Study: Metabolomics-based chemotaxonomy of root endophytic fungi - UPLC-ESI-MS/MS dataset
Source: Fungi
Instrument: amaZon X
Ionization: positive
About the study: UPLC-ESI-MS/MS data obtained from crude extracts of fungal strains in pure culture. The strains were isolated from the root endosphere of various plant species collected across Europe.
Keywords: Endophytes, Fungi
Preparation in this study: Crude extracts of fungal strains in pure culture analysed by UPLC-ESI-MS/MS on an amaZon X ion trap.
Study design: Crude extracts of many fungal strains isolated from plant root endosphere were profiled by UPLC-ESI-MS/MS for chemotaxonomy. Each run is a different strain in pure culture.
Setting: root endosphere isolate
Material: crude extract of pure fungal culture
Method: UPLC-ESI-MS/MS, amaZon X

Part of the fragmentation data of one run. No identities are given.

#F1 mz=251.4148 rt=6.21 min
{233.0622, 999}
{209.1137, 420}
{205.0801, 320}
{139.0131, 282}
{167.0459, 167}
{231.0335, 125}
{173.0849, 100}
{208.0966, 99}
{207.0309, 98}
{141.0032, 75}

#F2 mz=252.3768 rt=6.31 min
{233.0705, 999}
{209.0674, 750}
{139.0418, 275}
{205.0726, 210}
{235.0589, 100}
{234.1344, 78}
{210.0907, 75}
{167.0719, 66}
{181.1412, 63}
{159.0751, 60}

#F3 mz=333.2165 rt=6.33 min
{304.9809, 999}
{288.9926, 722}
{315.0308, 305}
{303.9670, 141}
{306.0294, 140}
{290.9968, 139}
{273.0029, 130}
{289.9741, 125}
{313.1317, 117}
{316.0053, 70}

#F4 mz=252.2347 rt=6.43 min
{233.0880, 999}
{209.0495, 827}
{141.0887, 386}
{205.1032, 308}
{219.0658, 276}
{139.0451, 239}
{206.1120, 119}
{233.9979, 107}
{191.0209, 102}
{173.0166, 90}

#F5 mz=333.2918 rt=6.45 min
{305.0087, 999}
{288.9587, 696}
{301.0005, 689}
{313.1764, 549}
{314.9655, 355}
{314.1393, 260}
{303.9660, 245}
{306.0269, 180}
{290.9981, 165}
{289.9255, 154}

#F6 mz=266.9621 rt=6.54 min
{235.0338, 999}
{233.0879, 647}
{206.0762, 290}
{207.0951, 288}
{205.0539, 227}
{203.0965, 203}
{161.0865, 157}
{249.1120, 142}
{247.0464, 137}
{250.0462, 128}

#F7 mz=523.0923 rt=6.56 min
{273.0710, 999}
{503.1314, 312}
{505.1260, 273}
{504.1797, 214}
{270.9836, 122}
{274.0752, 100}
{269.1082, 82}
{487.0465, 76}
{506.2173, 75}
{485.2878, 74}

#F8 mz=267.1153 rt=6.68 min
{203.0518, 999}
{247.0356, 806}
{206.9971, 480}
{235.0566, 392}
{233.0439, 310}
{139.0202, 181}
{223.1079, 178}
{249.0602, 172}
{248.0373, 158}
{204.0644, 156}

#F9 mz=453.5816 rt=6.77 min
{435.1968, 999}
{437.1978, 823}
{233.0787, 712}
{419.2393, 460}
{244.0331, 243}
{434.1708, 160}
{234.0837, 154}
{409.2097, 152}
{401.1654, 145}
{279.0599, 137}

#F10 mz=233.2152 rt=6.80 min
{173.0435, 999}
{205.0496, 910}
{191.0726, 834}
{145.1034, 450}
{201.0579, 433}
{189.0343, 167}
{174.1113, 116}
{177.0675, 111}
{187.1224, 85}
{139.0552, 82}

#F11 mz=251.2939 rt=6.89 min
{141.0490, 999}
{177.0570, 398}
{175.0757, 327}
{147.1161, 129}
{219.0722, 128}
{189.1372, 116}
{133.1560, 84}
{157.0915, 82}
{111.1370, 79}
{176.0770, 55}

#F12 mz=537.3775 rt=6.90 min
{273.0951, 999}
{287.0195, 919}
{519.1118, 623}
{520.1245, 409}
{518.2186, 407}
{285.1501, 365}
{521.2115, 361}
{223.1453, 224}
{493.1867, 212}
{267.1259, 211}

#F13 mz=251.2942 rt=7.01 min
{141.0401, 999}
{177.0616, 353}
{175.0620, 248}
{189.0883, 165}
{219.0585, 141}
{147.0293, 137}
{209.0884, 112}
{139.0674, 101}
{191.0774, 100}
{157.1664, 81}

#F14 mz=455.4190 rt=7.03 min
{437.2036, 999}
{419.2058, 393}
{439.2102, 291}
{438.1931, 230}
{436.2128, 189}
{420.2221, 107}
{421.1660, 100}
{367.1553, 95}
{287.0508, 91}
{409.2171, 86}

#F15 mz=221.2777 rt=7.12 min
{165.0805, 999}
{183.0527, 733}
{147.1167, 258}
{123.0644, 233}
{137.1478, 174}
{203.0604, 111}
{175.1063, 108}
{125.0252, 83}
{185.0370, 71}
{159.1181, 40}

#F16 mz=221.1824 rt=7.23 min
{165.0699, 999}
{183.0599, 592}
{147.1234, 276}
{137.1033, 244}
{123.1013, 243}
{124.9902, 171}
{202.9962, 170}
{175.0487, 123}
{163.0436, 115}
{185.0280, 101}

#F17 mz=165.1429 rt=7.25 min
{135.1780, 999}
{132.9908, 878}
{107.0727, 241}

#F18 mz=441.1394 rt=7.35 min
{423.2249, 999}
{421.2314, 797}
{405.2570, 418}
{281.0863, 289}
{422.2561, 272}
{424.2056, 234}
{403.2088, 147}
{227.1333, 129}
{406.2352, 121}
{235.1129, 116}

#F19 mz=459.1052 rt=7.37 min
{439.1656, 999}
{423.2423, 743}
{441.2371, 408}
{365.2250, 371}
{440.1743, 343}
{405.1891, 318}
{383.1797, 222}
{421.2531, 214}
{197.0209, 137}
{424.2713, 133}

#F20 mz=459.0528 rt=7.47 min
{439.1507, 999}
{441.2263, 500}
{421.2633, 376}
{423.2226, 309}
{440.1774, 275}
{422.2240, 150}
{405.2806, 138}
{403.2664, 117}
{275.1119, 88}
{257.0723, 84}

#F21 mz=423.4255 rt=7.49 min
{405.2316, 999}
{403.2164, 327}
{283.1781, 219}
{406.2463, 214}
{311.1511, 204}
{395.2241, 195}
{377.2133, 173}
{281.1126, 166}
{309.1792, 166}
{335.1841, 143}

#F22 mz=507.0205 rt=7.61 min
{489.1989, 999}
{463.1296, 953}
{487.1416, 584}
{285.1432, 459}
{273.0711, 433}
{269.1020, 391}
{409.2296, 387}
{490.1723, 360}
{471.1762, 347}
{488.1572, 304}

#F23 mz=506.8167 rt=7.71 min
{407.2556, 999}
{425.2591, 593}
{408.2623, 354}
{285.1245, 310}
{487.1551, 271}
{245.1270, 249}
{489.1586, 226}
{283.1632, 211}
{287.0407, 199}
{426.2648, 190}

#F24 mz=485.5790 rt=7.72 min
{467.1737, 999}
{468.1542, 229}
{469.2344, 229}
{265.0837, 208}
{466.2288, 93}
{203.0619, 87}
{451.2383, 78}
{449.2413, 56}
{221.1296, 55}
{261.0338, 48}

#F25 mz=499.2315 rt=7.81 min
{235.1013, 999}
{481.1474, 290}
{236.0997, 151}
{453.2076, 112}
{203.0967, 93}
{482.1733, 77}
{247.0527, 77}
{265.0932, 67}
{455.1716, 48}
{189.1322, 44}

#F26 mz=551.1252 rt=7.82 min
{223.1109, 999}
{533.1545, 317}
{224.0945, 314}
{251.1199, 305}
{267.0964, 272}
{285.0278, 222}
{181.0277, 188}
{532.1432, 153}
{534.2332, 141}
{197.0181, 137}

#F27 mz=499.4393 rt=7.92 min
{453.1897, 999}
{481.1777, 739}
{235.0986, 680}
{454.2556, 222}
{482.2148, 217}
{273.0716, 113}
{246.9236, 112}
{203.0817, 94}
{265.0936, 83}
{159.0240, 83}

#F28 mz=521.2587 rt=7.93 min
{287.0454, 999}
{477.1582, 504}
{257.0327, 291}
{478.1306, 151}
{288.0642, 118}
{491.3660, 93}
{441.2221, 77}
{423.1418, 76}
{503.1758, 73}
{433.1889, 64}

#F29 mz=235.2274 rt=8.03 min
{159.1359, 999}
{191.1210, 962}
{189.1110, 643}
{203.0609, 616}
{175.1201, 309}
{176.0979, 277}
{207.0869, 275}
{217.0707, 211}
{185.0936, 208}
{147.1090, 185}

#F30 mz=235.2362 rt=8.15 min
{191.1280, 999}
{159.1322, 895}
{189.0735, 658}
{203.0642, 506}
{175.0904, 377}
{207.1283, 265}
{217.0774, 257}
{176.1224, 254}
{147.1118, 207}
{157.1148, 182}

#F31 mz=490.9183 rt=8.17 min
{257.0692, 999}
{471.1697, 219}
{473.2235, 105}
{258.0764, 98}
{472.2923, 84}
{455.2253, 78}
{273.0713, 65}
{453.1783, 57}
{457.2695, 50}
{275.1173, 40}

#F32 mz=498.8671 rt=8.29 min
{235.1080, 999}
{380.1332, 932}
{453.1924, 540}
{379.6526, 448}
{381.0960, 301}
{481.1342, 247}
{439.1230, 188}
{454.1430, 165}
{236.1212, 158}
{379.1488, 148}

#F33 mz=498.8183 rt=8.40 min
{235.0801, 999}
{481.2018, 775}
{453.1885, 442}
{380.1220, 432}
{482.1981, 319}
{203.0781, 316}
{463.2007, 223}
{454.1397, 198}
{479.2140, 160}
{455.0950, 154}

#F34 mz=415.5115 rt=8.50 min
{119.1011, 999}
{295.0522, 403}
{133.0757, 120}
{397.1327, 114}
{277.0333, 88}
{246.9949, 84}
{127.0408, 60}
{259.0370, 57}
{120.0451, 50}
{279.0570, 47}

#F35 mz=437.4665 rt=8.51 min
{357.2413, 999}
{303.0726, 966}
{419.1689, 520}
{421.2298, 268}
{304.0730, 253}
{358.2547, 241}
{279.0672, 237}
{363.1419, 229}
{281.1317, 205}
{407.0831, 184}

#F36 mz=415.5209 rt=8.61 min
{119.0921, 999}
{295.0837, 246}
{397.1437, 139}
{277.0702, 136}
{133.0531, 130}
{259.0830, 104}
{120.0592, 86}
{127.0598, 84}
{279.0416, 81}
{275.1254, 70}

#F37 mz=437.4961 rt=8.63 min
{418.2084, 999}
{419.1921, 991}
{303.0996, 675}
{417.2266, 533}
{357.2134, 395}
{280.1055, 347}
{283.1039, 302}
{400.1844, 292}
{279.0723, 287}
{421.2588, 277}

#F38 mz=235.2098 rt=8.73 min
{159.0789, 999}
{191.0808, 993}
{189.1439, 775}
{175.0925, 638}
{203.0866, 511}
{157.0828, 426}
{185.0408, 417}
{147.1634, 380}
{207.0979, 326}
{176.0837, 294}

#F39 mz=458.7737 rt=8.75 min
{439.2215, 999}
{421.2513, 383}
{440.2291, 327}
{441.2152, 283}
{423.2223, 248}
{422.2333, 185}
{427.1653, 135}
{405.2722, 99}
{299.1154, 92}
{273.0939, 92}

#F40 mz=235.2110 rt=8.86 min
{189.1000, 999}
{191.1178, 934}
{159.0888, 796}
{203.0278, 643}
{157.0945, 561}
{185.0639, 476}
{175.1015, 471}
{207.1193, 348}
{176.0609, 326}
{217.0850, 244}

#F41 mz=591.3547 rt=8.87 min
{573.2233, 999}
{345.0457, 750}
{256.9940, 599}
{451.1761, 422}
{213.0425, 341}
{301.0701, 330}
{441.1553, 264}
{571.9646, 249}
{574.1349, 249}
{575.1638, 248}

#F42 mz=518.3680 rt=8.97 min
{184.0540, 999}
{500.2911, 872}
{501.3137, 257}
{499.1572, 49}
{184.9978, 48}
{502.2358, 32}
{473.2264, 22}

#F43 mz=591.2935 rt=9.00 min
{573.3267, 999}
{572.2684, 928}
{574.1726, 787}
{575.2645, 774}
{571.2270, 728}
{292.1979, 538}
{451.1262, 399}
{489.2910, 383}
{395.1680, 357}
{377.0564, 310}

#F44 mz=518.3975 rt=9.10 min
{500.2633, 999}
{184.0749, 376}
{499.2621, 345}
{501.2797, 328}
{498.2655, 271}
{502.2580, 90}
{233.0816, 86}
{480.2785, 76}
{498.4463, 64}
{271.0709, 53}

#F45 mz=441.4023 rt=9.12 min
{423.2430, 999}
{424.2969, 413}
{405.2253, 375}
{267.1329, 262}
{285.1190, 213}
{425.2516, 183}
{299.1628, 165}
{422.3379, 158}
{235.1318, 145}
{281.1031, 102}

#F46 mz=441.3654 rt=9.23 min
{423.2344, 999}
{405.2426, 321}
{422.2310, 290}
{424.2397, 259}
{421.2074, 105}
{299.1074, 92}
{283.1413, 81}
{339.1277, 73}
{395.1992, 73}
{265.1137, 71}

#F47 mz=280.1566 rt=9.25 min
{263.1675, 999}
{245.2048, 919}
{165.1912, 105}
{149.1501, 102}
{175.1499, 102}
{246.2019, 101}
{189.1205, 99}
{135.1497, 97}
{161.1423, 94}
{147.1403, 90}

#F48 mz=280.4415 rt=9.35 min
{245.1961, 999}
{263.1820, 935}
{246.2215, 139}
{161.1458, 136}
{264.1924, 127}
{135.1743, 108}
{175.1409, 100}
{149.1248, 98}
{179.1730, 94}
{165.1686, 94}

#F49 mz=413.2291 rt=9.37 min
{181.0620, 999}
{363.1540, 441}
{381.1943, 349}
{339.1666, 295}
{191.0665, 291}
{395.1558, 288}
{317.1556, 227}
{233.0534, 205}
{396.2191, 158}
{275.1579, 151}

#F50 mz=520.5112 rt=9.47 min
{184.0540, 999}
{502.3133, 885}
{503.2795, 220}
{185.0512, 50}
{431.3087, 30}
{504.2609, 28}

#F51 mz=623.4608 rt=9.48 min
{423.1889, 999}
{569.1395, 766}
{551.1605, 677}
{477.2108, 475}
{495.2575, 439}
{369.1115, 418}
{552.1239, 222}
{570.1515, 127}
{424.1468, 123}
{496.2080, 105}

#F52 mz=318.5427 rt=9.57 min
{300.2615, 999}
{282.2623, 545}
{301.1906, 144}
{283.2231, 130}
{270.3173, 64}
{265.2270, 47}
{264.2281, 25}
{252.2296, 22}
{149.0650, 21}

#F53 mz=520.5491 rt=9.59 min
{184.0249, 999}
{502.2465, 714}
{503.2718, 313}
{501.2614, 125}
{287.0514, 100}
{431.2692, 39}
{185.0620, 36}
{504.4062, 33}
{320.2007, 32}
{504.1199, 32}

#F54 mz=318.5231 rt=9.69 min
{300.2675, 999}
{282.2526, 710}
{301.1987, 298}
{283.2822, 121}
{265.2371, 88}
{252.2323, 60}
{264.3228, 53}
{271.2351, 34}
{263.1293, 31}
{100.0246, 28}

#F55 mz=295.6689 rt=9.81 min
{279.1912, 999}
{276.2786, 492}
{261.1831, 228}
{277.1953, 215}
{264.2089, 199}
{259.1908, 140}
{243.2330, 130}
{121.1443, 112}
{233.2021, 105}
{133.1560, 97}

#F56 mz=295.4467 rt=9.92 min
{279.1709, 999}
{277.1435, 734}
{261.1823, 396}
{243.1662, 363}
{179.1232, 227}
{233.1949, 224}
{137.0643, 205}
{276.2712, 173}
{278.1443, 169}
{135.1009, 166}

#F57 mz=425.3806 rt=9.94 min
{267.1252, 999}
{407.2295, 687}
{244.1000, 642}
{245.0954, 502}
{285.1050, 501}
{243.0909, 452}
{209.0915, 337}
{406.2195, 256}
{408.2703, 244}
{197.1200, 163}

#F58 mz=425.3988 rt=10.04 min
{407.2339, 999}
{406.2292, 543}
{408.2420, 360}
{267.1729, 266}
{389.2670, 236}
{283.1381, 208}
{285.1343, 205}
{243.1392, 180}
{405.2744, 174}
{244.0762, 168}

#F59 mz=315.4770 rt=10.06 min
{296.2408, 999}
{297.2817, 118}
{287.0178, 115}
{172.2148, 105}
{278.2193, 87}
{145.0257, 82}
{300.0575, 72}
{280.2066, 68}
{304.2405, 62}
{177.1157, 62}

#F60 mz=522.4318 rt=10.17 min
{184.0202, 999}
{504.2998, 779}
{505.3226, 272}
{185.0392, 120}
{315.0800, 31}
{488.5912, 23}
{506.1974, 21}
{434.3939, 21}
{318.1779, 20}

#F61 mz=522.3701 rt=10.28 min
{433.2977, 999}
{434.2747, 363}
{504.2653, 346}
{417.3162, 280}
{184.0536, 217}
{461.2722, 166}
{418.2981, 110}
{435.2970, 75}
{505.2426, 73}
{462.2233, 56}

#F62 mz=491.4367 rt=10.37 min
{257.0602, 999}
{258.0612, 216}
{447.2556, 123}
{473.1480, 110}
{474.2115, 106}
{209.9821, 75}
{455.1910, 63}
{472.2927, 59}
{475.2001, 56}
{329.0671, 50}

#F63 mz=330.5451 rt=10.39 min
{294.2492, 999}
{312.3159, 825}
{313.1613, 230}
{295.2289, 187}
{243.9910, 111}
{285.1246, 111}
{282.2241, 88}
{287.2129, 88}
{241.1698, 85}
{313.3839, 82}

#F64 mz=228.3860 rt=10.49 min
{102.1078, 999}
{116.0949, 607}
{130.1589, 154}
{144.1561, 144}
{209.1390, 130}
{114.1351, 114}
{133.9946, 84}
{125.0434, 62}
{166.9905, 40}
{119.0131, 39}

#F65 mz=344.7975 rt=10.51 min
{327.1854, 999}
{295.1500, 776}
{313.1575, 444}
{300.3223, 318}
{191.1498, 252}
{189.1188, 197}
{120.1536, 157}
{237.1433, 154}
{253.0975, 148}
{277.1374, 145}

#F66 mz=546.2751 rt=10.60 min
{529.2010, 999}
{526.2628, 437}
{530.2259, 428}
{511.1975, 349}
{527.2589, 312}
{393.3063, 268}
{510.1939, 246}
{483.2762, 243}
{255.1561, 242}
{528.2348, 240}

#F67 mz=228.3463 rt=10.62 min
{102.0686, 999}
{191.0436, 440}
{184.1467, 339}
{149.0843, 270}
{125.1468, 267}
{209.1158, 168}
{116.1046, 162}
{166.1851, 152}
{100.0837, 103}
{183.1778, 103}

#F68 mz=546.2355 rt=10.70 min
{529.2676, 999}
{255.1256, 350}
{528.2742, 298}
{530.2661, 262}
{526.2640, 258}
{511.2565, 179}
{510.2282, 175}
{527.2112, 170}
{393.2968, 148}
{356.1570, 135}

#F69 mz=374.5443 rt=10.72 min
{356.1810, 999}
{346.1781, 297}
{357.1771, 156}
{175.0856, 151}
{200.0240, 80}
{170.0481, 69}
{184.0827, 53}
{177.1435, 53}
{187.0533, 35}
{163.2027, 35}

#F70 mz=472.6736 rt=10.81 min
{216.1237, 999}
{454.3408, 399}
{198.1401, 259}
{455.3675, 120}
{217.1159, 106}
{300.2311, 102}
{436.3441, 80}
{199.0867, 45}
{282.2947, 37}
{437.3193, 31}

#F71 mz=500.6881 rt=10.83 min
{482.3722, 999}
{483.3612, 373}
{236.1274, 114}
{484.3755, 43}

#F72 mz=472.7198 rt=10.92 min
{216.1043, 999}
{454.3893, 458}
{198.1120, 175}
{217.1619, 131}
{455.3397, 97}
{300.2932, 81}
{282.2471, 61}
{456.3654, 41}
{436.3330, 35}
{199.1499, 23}

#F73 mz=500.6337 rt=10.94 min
{482.3603, 999}
{483.3495, 289}
{481.3332, 101}
{236.1299, 95}
{484.3173, 78}
{373.1744, 34}

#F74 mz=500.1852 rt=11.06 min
{482.3401, 999}
{483.3372, 313}
{480.3162, 144}
{236.1360, 106}
{481.3573, 45}
{484.3116, 24}
{371.1692, 22}

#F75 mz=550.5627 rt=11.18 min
{465.2491, 999}
{236.0370, 984}
{533.2932, 760}
{532.3021, 536}
{531.3069, 508}
{393.1832, 334}
{520.2357, 323}
{534.3015, 238}
{520.4869, 224}
{183.9857, 206}

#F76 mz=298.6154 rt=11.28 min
{280.1260, 999}
{137.0531, 833}
{277.2406, 678}
{269.2404, 624}
{182.9898, 465}
{263.1783, 400}
{201.1156, 383}
{233.1761, 268}
{281.2704, 197}
{268.2082, 184}

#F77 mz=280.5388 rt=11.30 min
{263.2113, 999}
{245.2009, 937}
{264.1982, 186}
{246.1920, 175}
{163.1714, 97}
{165.1176, 93}
{149.1836, 81}
{179.1613, 79}
{189.1790, 77}
{121.0781, 76}

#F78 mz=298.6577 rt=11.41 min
{280.1520, 999}
{279.1855, 805}
{281.2241, 629}
{270.1860, 595}
{121.1156, 326}
{263.2402, 308}
{279.2887, 269}
{205.0219, 237}
{282.1843, 220}
{179.0840, 157}

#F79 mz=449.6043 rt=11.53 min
{433.2858, 999}
{431.2867, 750}
{430.1905, 621}
{414.2473, 360}
{267.1429, 347}
{432.2935, 320}
{407.1473, 300}
{224.0844, 256}
{294.9379, 236}
{324.3356, 219}

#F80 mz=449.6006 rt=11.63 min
{433.2348, 999}
{431.2878, 539}
{432.2722, 390}
{430.3291, 329}
{413.3618, 219}
{154.0761, 199}
{325.1884, 170}
{333.2056, 154}
{302.1645, 153}
{349.0876, 146}

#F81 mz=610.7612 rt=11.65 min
{498.3369, 999}
{480.3545, 388}
{499.3249, 311}
{481.3058, 95}
{500.2686, 42}
{592.3802, 31}
{482.4234, 29}
{591.3429, 28}
{291.1634, 21}
{332.1148, 21}

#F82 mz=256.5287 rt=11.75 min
{102.1263, 999}
{116.1331, 385}
{130.0822, 167}
{158.1307, 161}
{144.1201, 154}
{186.1664, 150}
{200.1583, 141}
{172.0811, 121}
{214.1927, 82}
{100.0900, 74}

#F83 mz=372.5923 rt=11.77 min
{328.3937, 999}
{300.2448, 336}
{329.3006, 262}
{283.1848, 159}
{344.2582, 142}
{116.0940, 137}
{354.2209, 137}
{326.3682, 125}
{247.1702, 123}
{325.3293, 121}

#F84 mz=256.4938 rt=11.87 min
{102.1101, 999}
{116.0833, 503}
{200.1492, 323}
{172.1875, 224}
{158.1281, 159}
{144.1393, 155}
{237.0805, 146}
{186.2069, 123}
{135.1510, 105}
{130.1124, 99}

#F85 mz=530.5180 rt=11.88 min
{462.1956, 999}
{512.2513, 621}
{323.1942, 334}
{513.2063, 325}
{463.1488, 183}
{295.2100, 134}
{514.2394, 117}
{324.1921, 117}
{495.2099, 91}
{494.2125, 75}

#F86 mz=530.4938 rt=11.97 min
{462.1820, 999}
{512.2318, 774}
{513.2620, 662}
{323.1773, 324}
{463.1808, 315}
{295.1945, 210}
{514.2515, 183}
{447.2722, 156}
{511.3252, 133}
{495.2162, 130}

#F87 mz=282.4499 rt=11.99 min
{247.2307, 999}
{265.2188, 838}
{135.1588, 180}
{248.1957, 180}
{149.1314, 171}
{163.1324, 150}
{177.1676, 131}
{266.2068, 110}
{109.1304, 94}
{191.1540, 92}

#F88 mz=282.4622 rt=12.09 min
{247.2315, 999}
{265.2034, 637}
{163.1571, 192}
{135.1170, 145}
{248.2374, 142}
{149.1075, 104}
{111.1331, 102}
{266.2336, 102}
{177.1470, 98}
{151.1708, 70}

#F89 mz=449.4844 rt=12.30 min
{432.2379, 999}
{433.1891, 767}
{431.2737, 638}
{388.1469, 356}
{318.1975, 293}
{302.1926, 285}
{372.2703, 244}
{430.2026, 221}
{156.0844, 197}
{405.2963, 154}

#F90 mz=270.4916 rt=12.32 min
{116.1099, 999}
{102.1198, 866}
{214.1903, 400}
{251.0252, 311}
{158.0999, 284}
{111.0639, 247}
{109.0759, 246}
{212.0843, 222}
{241.2066, 211}
{186.1579, 202}

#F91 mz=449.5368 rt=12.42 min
{431.2938, 999}
{430.2940, 657}
{220.0756, 400}
{418.2951, 390}
{432.2562, 355}
{349.0977, 265}
{194.0959, 253}
{304.2502, 242}
{279.0564, 235}
{318.1218, 226}

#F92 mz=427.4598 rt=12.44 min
{409.2798, 999}
{285.1491, 313}
{410.2458, 289}
{408.2355, 180}
{391.2450, 92}
{321.1724, 74}
{381.2491, 71}
{309.2633, 62}
{339.1833, 57}
{313.2101, 45}

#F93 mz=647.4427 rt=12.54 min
{350.1807, 999}
{318.2469, 604}
{220.1044, 444}
{320.2089, 442}
{351.2069, 355}
{519.3262, 230}
{319.2382, 180}
{334.1808, 163}
{336.3235, 149}
{206.1404, 148}

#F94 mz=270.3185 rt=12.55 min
{251.1066, 999}
{102.1214, 559}
{111.1031, 319}
{140.9854, 302}
{116.1480, 257}
{225.1009, 253}
{172.1431, 244}
{250.1808, 212}
{145.1389, 208}
{233.0288, 153}

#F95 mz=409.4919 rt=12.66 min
{391.2728, 999}
{267.1377, 599}
{284.1306, 554}
{285.1413, 424}
{365.2592, 342}
{392.2586, 274}
{223.0775, 232}
{307.1204, 187}
{283.1543, 177}
{321.1785, 147}

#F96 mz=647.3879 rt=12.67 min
{350.1868, 999}
{220.0944, 787}
{318.2632, 711}
{365.2205, 513}
{320.3390, 315}
{351.1756, 304}
{332.1953, 245}
{490.3330, 238}
{334.2032, 230}
{519.3348, 212}

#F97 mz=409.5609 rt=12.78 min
{391.2567, 999}
{267.1215, 349}
{285.1406, 311}
{284.1405, 306}
{365.2522, 302}
{269.1408, 278}
{249.1537, 243}
{283.1720, 230}
{353.2068, 227}
{390.2318, 215}

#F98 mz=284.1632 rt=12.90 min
{265.1898, 999}
{247.2127, 954}
{248.2441, 205}
{135.1295, 140}
{266.2104, 119}
{177.1366, 119}
{163.1659, 114}
{137.0284, 108}
{149.1405, 104}
{109.1309, 89}

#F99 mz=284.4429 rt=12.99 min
{102.1220, 999}
{116.1165, 714}
{200.1429, 590}
{130.0108, 390}
{265.2274, 369}
{214.1532, 246}
{247.3004, 180}
{135.1189, 164}
{152.0843, 133}
{158.0815, 129}

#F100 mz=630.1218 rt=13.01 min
{318.2221, 999}
{334.1770, 615}
{332.2426, 593}
{475.3402, 526}
{320.1959, 301}
{333.1851, 279}
{319.2378, 240}
{248.0860, 153}
{335.1790, 153}
{276.0793, 147}
